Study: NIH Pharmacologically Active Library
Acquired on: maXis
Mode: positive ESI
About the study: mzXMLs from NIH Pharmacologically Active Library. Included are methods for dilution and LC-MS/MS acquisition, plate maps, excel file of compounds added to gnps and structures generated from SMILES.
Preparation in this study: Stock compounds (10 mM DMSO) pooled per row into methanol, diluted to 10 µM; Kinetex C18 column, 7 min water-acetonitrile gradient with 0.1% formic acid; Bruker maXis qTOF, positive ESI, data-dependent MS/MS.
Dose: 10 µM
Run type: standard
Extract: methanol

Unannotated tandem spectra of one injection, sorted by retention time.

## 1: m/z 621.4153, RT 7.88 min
tall	621.4143 240.9571
medium	242.9565 537.3757 579.3297 619.4055 243.9552 220.9969 618.4570 241.9638 619.3940 577.3363 410.1484 578.3411 244.9477 171.9360 224.9456 188.1401

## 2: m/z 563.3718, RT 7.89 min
tall	563.3782
medium	561.4044 560.2889 46.9046 353.0754 503.3122 387.8079 561.8353 120.0788 209.1326 282.2874 175.1216 237.1135 97.1029 369.2066 520.3677 525.2601
short	407.3162

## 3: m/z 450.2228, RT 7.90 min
tall	210.0148
medium	264.0245
short	212.0139 211.0137 149.0156 269.2160 177.0345 266.0230 282.0316 208.0002

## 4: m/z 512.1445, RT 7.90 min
tall	343.9555
medium	345.9544 291.9462 225.9986 289.9444 299.9491
short	183.9837 270.9274 290.9355 325.9403 230.9639 288.9415 194.9092 271.9349 207.9903 344.9571 383.2156 87.9987

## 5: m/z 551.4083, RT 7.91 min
tall	551.4048 343.9576 289.9493
medium	229.1482 219.8146 548.3387 512.1359 207.9902 183.9791 185.1109 288.9405 141.0797 147.0591 524.2291 238.1534 127.0361 549.3255 245.1894

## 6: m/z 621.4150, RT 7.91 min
tall	621.4138
medium	242.9561 240.9604 619.3964 578.3274
short	612.5276 162.0245 224.9704 409.1430 537.3854 175.1003 168.9268 290.2784 579.3311 240.9938 411.1701 186.9488 276.8095

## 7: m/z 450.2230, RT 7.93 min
tall	210.0108
medium	211.0131 264.0197 109.1066 104.0481 79.0839 390.1821 159.9635 196.1152 448.2836 220.9994
short	340.2419 369.1331 282.0394 197.0920 268.2043 430.2821 149.0133

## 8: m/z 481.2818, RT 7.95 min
tall	481.2762
medium	181.1030 153.0540 176.1050 243.8258 311.1182 159.0861 200.1635 292.1835 479.1718 343.1740 184.8886 292.1155 146.0950
short	161.0882 465.3868 478.3139 479.3287

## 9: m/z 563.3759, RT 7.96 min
tall	563.3742 561.3864
medium	236.1294 560.3874 342.1829 254.9489 213.0098 560.3062 133.0756 343.2109 369.2306 370.1968 409.3220 190.1104 210.1292 418.2250 452.6750 284.9414

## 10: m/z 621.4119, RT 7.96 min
tall	621.4173
medium	168.9378 619.3736 170.9367 619.4642 618.4355 240.9547 537.3969 619.4202 242.9515 338.3389 399.1736 396.2362 412.1174 579.3309 582.3563 559.2325 241.9660

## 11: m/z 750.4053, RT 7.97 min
tall	709.3798 710.3824 711.3777
medium	712.3817 693.3463 695.3505
short	694.3511 653.3138 269.0925 713.3792 333.0608

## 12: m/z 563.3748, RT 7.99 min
tall	563.3759 561.3967
medium	560.3855 452.2946 115.0996 227.2030 255.1051 269.8565 561.2356 240.1726 227.0830 158.9614 198.0910 215.0951 469.2988
short	280.8476 363.1624 395.2470
